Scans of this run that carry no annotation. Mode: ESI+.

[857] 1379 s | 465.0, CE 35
448.0|5 / 447.0|18 / 445.1|100

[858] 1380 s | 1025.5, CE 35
1008.6|59 / 1007.7|48 / 1006.9|4 / 990.4|14 / 989.4|5 / 893.5|100 / 875.4|87 / 865.3|13
857.4|4 / 848.4|7 / 822.5|23 / 813.3|40 / 804.5|25 / 796.5|5 / 795.4|4 / 794.4|17
784.5|3 / 780.4|8 / 777.3|7 / 776.4|5 / 762.5|6 / 756.2|4 / 751.4|13 / 750.4|4
735.5|4 / 733.5|9 / 723.3|4 / 712.3|4 / 709.3|4 / 681.3|17 / 663.4|20 / 610.4|4
592.3|7 / 591.4|3 / 536.2|7 / 435.2|4

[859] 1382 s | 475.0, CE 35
458.1|100 / 457.0|18 / 440.0|3 / 439.0|5 / 430.9|3 / 429.8|7 / 398.9|2 / 368.1|1
366.0|3 / 356.0|1 / 354.9|1 / 339.9|1 / 338.9|2 / 297.9|12 / 296.9|4 / 295.9|19
265.9|20 / 263.8|5 / 222.1|1 / 188.0|2

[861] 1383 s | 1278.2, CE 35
1260.7|100 / 1259.8|35 / 1249.7|22 / 1242.5|15 / 1241.0|46 / 1235.0|19 / 1214.5|53 / 1213.5|25
1207.6|58 / 1203.7|23 / 1187.7|31 / 1179.8|10 / 1173.1|28 / 1148.7|11 / 1137.4|18 / 1123.0|51
1103.4|34 / 1083.1|15 / 1068.9|60 / 1062.5|34 / 1059.0|44 / 1047.8|10 / 1046.2|38 / 918.6|10
912.9|28 / 845.0|32 / 838.4|49 / 790.6|10 / 707.4|18 / 697.7|38 / 434.2|21

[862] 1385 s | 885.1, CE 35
868.4|9 / 867.4|13 / 866.4|11 / 865.0|17 / 864.0|6 / 855.6|2 / 854.4|2 / 841.7|3
840.7|4 / 839.9|3 / 801.9|2 / 779.4|2 / 708.3|3 / 685.5|3 / 683.4|2 / 674.1|6
628.4|3 / 614.2|3 / 613.4|3 / 612.2|3 / 606.5|2 / 599.5|2 / 513.4|100 / 465.0|28
464.0|19 / 463.2|8 / 462.1|8 / 461.1|4 / 460.1|3 / 447.2|2 / 446.3|3 / 445.1|13
443.0|2 / 402.2|3 / 339.2|2 / 311.3|2

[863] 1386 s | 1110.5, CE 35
1093.6|2 / 1092.7|2 / 628.5|1 / 513.4|100 / 496.3|3 / 495.3|2 / 453.4|1

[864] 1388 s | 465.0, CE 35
448.1|5 / 447.0|15 / 446.4|1 / 445.1|100 / 428.1|1

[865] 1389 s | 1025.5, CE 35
1008.6|56 / 1007.7|52 / 1006.8|7 / 990.5|14 / 989.6|8 / 927.1|4 / 896.7|5 / 893.4|100
875.5|79 / 874.8|7 / 865.4|15 / 857.6|6 / 848.5|9 / 831.4|4 / 822.4|33 / 813.4|43
804.4|29 / 802.5|5 / 796.4|5 / 795.6|4 / 794.4|21 / 780.3|14 / 777.4|8 / 776.3|8
762.4|7 / 751.5|12 / 750.6|4 / 733.3|13 / 712.4|5 / 705.3|4 / 681.3|16 / 663.3|14
610.2|6 / 592.3|6 / 536.1|12 / 435.4|6

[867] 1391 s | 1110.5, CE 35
1093.6|2 / 1092.7|3 / 628.4|2 / 513.4|100 / 496.4|3 / 495.4|2

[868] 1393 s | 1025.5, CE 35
1008.5|76 / 1007.6|52 / 1006.5|4 / 990.6|19 / 989.6|5 / 893.4|99 / 875.6|100 / 865.4|18
857.4|5 / 848.5|13 / 831.5|4 / 822.4|30 / 813.4|34 / 804.4|32 / 802.5|4 / 796.4|5
795.5|5 / 794.3|20 / 780.5|9 / 778.6|4 / 777.5|9 / 776.5|9 / 762.5|8 / 756.3|4
751.6|10 / 733.2|16 / 723.5|4 / 712.4|5 / 699.3|4 / 681.3|20 / 663.3|17 / 610.3|5
592.4|4 / 573.4|5 / 536.4|5 / 435.1|5

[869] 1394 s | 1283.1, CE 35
1267.7|9 / 1267.1|15 / 1266.3|59 / 1241.6|18 / 1238.6|11 / 1224.6|24 / 1223.1|9 / 1219.4|8
1143.8|50 / 1138.7|100 / 1136.1|55 / 1120.7|21 / 1092.8|28 / 1073.5|38 / 1024.6|28 / 1016.6|8
958.7|10 / 953.6|12 / 933.3|6 / 932.6|22 / 895.5|9 / 880.6|21 / 852.7|8 / 822.3|26
637.5|25 / 608.4|12 / 491.9|14 / 387.2|6

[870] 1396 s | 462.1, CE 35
452.2|3 / 445.1|100 / 444.1|29 / 428.1|28 / 427.1|13 / 389.1|1 / 388.4|1 / 386.1|3
385.1|2 / 384.0|1 / 383.0|1 / 354.1|1 / 341.1|1 / 331.3|2 / 251.7|2 / 250.8|4
178.0|15

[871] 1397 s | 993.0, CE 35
975.8|42 / 974.8|92 / 973.1|14 / 964.9|16 / 962.6|26 / 958.5|17 / 935.7|17 / 932.6|18
909.2|16 / 895.5|100 / 892.4|32 / 878.9|15 / 871.5|16 / 864.7|15 / 851.5|17 / 849.8|38
846.3|37 / 845.3|14 / 842.5|19 / 841.2|46 / 815.8|30 / 805.1|17 / 802.1|38 / 797.8|20
783.4|18 / 782.3|22 / 781.3|61 / 780.5|20 / 772.4|17 / 748.8|49 / 672.7|14 / 659.3|17
604.5|17 / 571.8|38 / 535.4|20 / 484.1|16

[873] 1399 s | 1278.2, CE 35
1261.4|30 / 1260.6|13 / 1259.9|36 / 1241.6|40 / 1233.7|6 / 1223.7|20 / 1217.6|25 / 1213.9|21
1211.0|15 / 1208.7|11 / 1197.2|38 / 1182.3|41 / 1178.7|18 / 1173.8|13 / 1128.0|16 / 1110.6|100
1052.3|8 / 919.2|28 / 865.3|7 / 856.0|21 / 775.4|15 / 686.7|8 / 579.5|20 / 446.5|20

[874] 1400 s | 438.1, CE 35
429.4|4 / 421.4|4 / 420.2|100 / 419.2|61 / 409.0|3 / 403.1|5 / 402.2|13 / 393.6|8
391.9|4 / 390.9|3 / 384.1|6 / 376.2|3 / 364.3|2 / 362.3|3 / 358.0|3 / 354.3|2
353.5|4 / 350.0|5 / 347.1|2 / 346.0|10 / 337.1|3 / 331.2|3 / 322.2|21 / 299.7|3
280.5|3 / 264.3|3 / 262.9|3 / 261.2|3 / 235.1|3 / 234.2|4 / 226.0|10 / 224.1|4
210.1|35 / 192.1|5 / 185.6|4 / 175.1|4

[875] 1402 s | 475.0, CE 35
458.0|100 / 457.0|19 / 440.0|3 / 439.0|4 / 430.8|3 / 429.9|9 / 399.0|2 / 368.1|1
366.1|2 / 356.0|2 / 355.0|1 / 340.0|2 / 338.8|3 / 297.9|11 / 297.0|6 / 295.9|19
265.9|19 / 263.9|4 / 222.0|1 / 188.0|2

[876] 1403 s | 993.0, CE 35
975.6|60 / 974.6|100 / 973.3|14 / 971.9|55 / 965.6|17 / 964.1|22 / 961.1|31 / 957.3|31
952.7|26 / 951.9|36 / 938.9|15 / 934.1|12 / 928.6|30 / 911.8|12 / 895.5|58 / 893.6|29
877.6|23 / 859.5|20 / 842.0|12 / 841.2|56 / 837.1|22 / 830.7|15 / 825.4|12 / 783.5|30
782.5|30 / 781.2|29 / 764.4|14 / 748.0|14 / 701.1|11 / 682.7|12 / 651.1|15 / 572.5|17
560.3|11 / 513.4|18 / 504.3|11 / 453.5|11

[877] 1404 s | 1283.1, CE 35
1266.6|100 / 1256.7|20 / 1242.0|26 / 1188.6|18 / 1110.3|17 / 1104.0|25 / 1056.3|23 / 958.1|19
935.8|11 / 852.8|18 / 779.5|19 / 753.4|9 / 736.2|22 / 732.1|25 / 707.2|15 / 699.6|35
688.0|29 / 684.4|16 / 653.1|28 / 651.8|42 / 641.6|10 / 619.0|15 / 585.6|16 / 533.6|10
502.2|10

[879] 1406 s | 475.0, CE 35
458.0|100 / 457.0|19 / 440.0|3 / 439.0|4 / 430.9|4 / 429.8|7 / 398.9|2 / 368.0|1
366.0|3 / 357.0|1 / 356.0|1 / 355.1|2 / 339.9|1 / 338.8|2 / 297.9|12 / 296.9|4
295.9|20 / 266.0|20 / 264.0|5 / 221.9|1 / 187.9|2

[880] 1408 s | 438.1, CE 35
428.6|4 / 421.1|10 / 420.2|100 / 419.3|35 / 409.0|3 / 403.9|4 / 403.1|5 / 402.3|6
401.3|5 / 392.3|4 / 384.3|2 / 383.5|2 / 378.7|3 / 377.4|3 / 366.0|2 / 363.4|3
357.3|4 / 350.4|3 / 347.2|3 / 345.9|2 / 337.2|6 / 336.0|7 / 325.3|5 / 323.2|3
322.2|25 / 316.5|2 / 291.4|2 / 280.0|3 / 271.6|2 / 253.0|2 / 226.0|9 / 225.3|2
211.6|5 / 210.0|39 / 178.0|3 / 175.2|3

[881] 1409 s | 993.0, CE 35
975.5|100 / 974.6|76 / 972.2|14 / 964.1|12 / 962.8|15 / 950.4|13 / 948.1|10 / 895.2|19
892.5|11 / 887.6|14 / 884.7|10 / 860.3|11 / 858.2|16 / 855.5|11 / 841.1|44 / 815.1|9
792.8|11 / 784.1|34 / 781.1|55 / 779.2|13 / 769.7|10 / 764.9|11 / 751.3|12 / 750.1|15
731.2|11 / 717.8|15 / 692.6|10 / 686.0|12 / 662.9|10 / 630.3|10 / 622.0|17 / 569.2|19
537.7|11 / 529.3|18 / 513.5|21 / 326.7|10

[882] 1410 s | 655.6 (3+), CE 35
973.6|13 / 869.7|11 / 846.7|10 / 837.4|12 / 805.1|16 / 787.3|18 / 780.9|9 / 747.5|16
646.7|29 / 641.6|9 / 640.9|15 / 639.3|51 / 638.4|100 / 637.6|86 / 634.0|14 / 633.4|18
628.5|33 / 620.2|24 / 612.5|11 / 611.6|10 / 603.6|11 / 598.4|19 / 581.1|46 / 580.0|15
572.5|12 / 567.7|15 / 557.4|19 / 541.6|11 / 540.4|16 / 528.5|21 / 508.0|9 / 488.0|10
462.2|9 / 427.0|10 / 421.6|9 / 225.1|12

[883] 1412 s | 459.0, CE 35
442.1|27 / 441.3|8 / 440.2|2 / 383.0|100 / 368.1|2 / 366.1|2 / 365.1|2 / 352.0|11
350.0|3 / 349.0|3 / 341.0|1 / 339.0|40 / 331.1|7 / 327.3|1 / 266.0|1 / 250.0|8

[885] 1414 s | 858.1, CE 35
841.6|96 / 840.7|100 / 839.7|22 / 838.9|6 / 837.1|4 / 829.7|4 / 826.1|5 / 824.2|6
823.3|6 / 822.7|12 / 814.6|5 / 813.3|6 / 812.4|4 / 793.3|4 / 765.0|4 / 758.0|4
744.5|5 / 743.6|7 / 712.4|4 / 711.5|5 / 694.9|6 / 647.8|7 / 647.1|7 / 644.8|4
629.0|4 / 596.4|5 / 595.6|10 / 581.7|6 / 573.0|5 / 567.4|5 / 543.5|5 / 542.4|26
524.4|6 / 504.3|5 / 445.1|4 / 351.4|5

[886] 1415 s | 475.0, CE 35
465.2|1 / 458.0|100 / 457.2|22 / 456.4|3 / 440.1|3 / 439.0|4 / 430.9|4 / 429.8|8
399.0|1 / 368.0|1 / 365.8|3 / 356.0|2 / 354.8|2 / 340.0|2 / 338.8|3 / 297.9|12
296.9|4 / 295.9|21 / 266.0|20 / 264.0|5 / 257.2|1 / 256.1|1 / 222.0|1 / 187.9|2

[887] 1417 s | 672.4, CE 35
655.5|15 / 654.5|33 / 642.4|7 / 638.5|3 / 637.5|6 / 636.6|3 / 630.4|2 / 628.4|100
619.4|3 / 611.5|4 / 610.5|3 / 594.5|1 / 593.4|6 / 571.6|3 / 556.4|1 / 472.3|5
455.4|3 / 454.4|4 / 437.4|1 / 385.3|6 / 383.1|4 / 368.4|5 / 367.2|1 / 355.2|2
351.3|1 / 338.1|2 / 288.2|3 / 272.2|13 / 270.2|7 / 255.1|36 / 230.3|1 / 212.1|6
201.0|2

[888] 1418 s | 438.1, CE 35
427.9|5 / 421.2|12 / 420.1|100 / 418.9|12 / 410.3|4 / 409.4|12 / 407.6|3 / 402.4|5
401.5|3 / 394.2|6 / 393.2|3 / 392.5|7 / 391.5|2 / 367.0|3 / 357.2|4 / 352.0|5
347.1|5 / 346.1|8 / 337.3|5 / 336.0|2 / 323.3|3 / 322.4|11 / 321.2|5 / 306.9|3
305.6|3 / 304.0|2 / 301.1|3 / 266.3|3 / 239.2|2 / 235.5|3 / 225.9|8 / 224.1|3
212.1|4 / 210.0|32 / 206.1|2 / 175.2|6

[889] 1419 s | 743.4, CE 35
726.5|14 / 725.5|100 / 713.5|9 / 708.5|4 / 707.5|5 / 701.6|3 / 699.5|50 / 681.5|7
664.5|5 / 654.5|4 / 571.5|6 / 472.4|8 / 455.4|2 / 454.3|12 / 444.3|3 / 436.2|17
434.2|2 / 427.3|2 / 426.2|4 / 409.3|3 / 408.4|3 / 391.2|2 / 385.3|5 / 368.3|5
365.0|2 / 359.2|3 / 355.0|4 / 341.2|4 / 338.2|2 / 337.1|15 / 326.2|3 / 320.3|17
319.6|2 / 272.2|15 / 255.2|23 / 254.3|6

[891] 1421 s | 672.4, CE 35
655.5|15 / 654.5|32 / 642.5|7 / 638.6|3 / 637.5|7 / 636.5|2 / 630.5|2 / 628.5|100
626.5|1 / 619.4|3 / 611.4|3 / 610.5|4 / 593.5|5 / 571.5|3 / 472.3|7 / 455.4|3
454.4|3 / 437.4|1 / 385.3|5 / 383.1|4 / 368.3|5 / 356.3|1 / 355.1|2 / 349.1|1
338.2|2 / 288.2|3 / 272.1|12 / 270.2|7 / 255.2|36 / 254.3|3 / 230.2|1 / 212.1|4
201.1|2

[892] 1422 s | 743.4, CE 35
726.5|12 / 725.5|100 / 713.5|10 / 708.5|4 / 707.5|6 / 701.6|2 / 699.5|53 / 681.5|6
672.5|2 / 664.5|5 / 663.7|2 / 654.5|3 / 571.5|6 / 533.2|2 / 472.3|8 / 454.3|13
444.3|2 / 436.2|16 / 427.3|2 / 426.3|3 / 409.3|3 / 408.2|4 / 391.2|2 / 385.3|6
368.2|4 / 359.2|3 / 355.3|4 / 351.3|2 / 341.2|4 / 337.1|15 / 326.2|3 / 323.2|2
320.1|19 / 272.2|12 / 255.2|23 / 254.3|5

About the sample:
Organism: Homo sapiens
Mass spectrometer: Thermo LTQ XL
Fraction: gel slice G
Treatment: exercise on treadmill
Method: gel loaded with 2ug_Protein
Material: sweat
Run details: chromatography: Reversed phase; Easy-Spray PepMap 50µm x 150µm, 100Å, 2µm
Project: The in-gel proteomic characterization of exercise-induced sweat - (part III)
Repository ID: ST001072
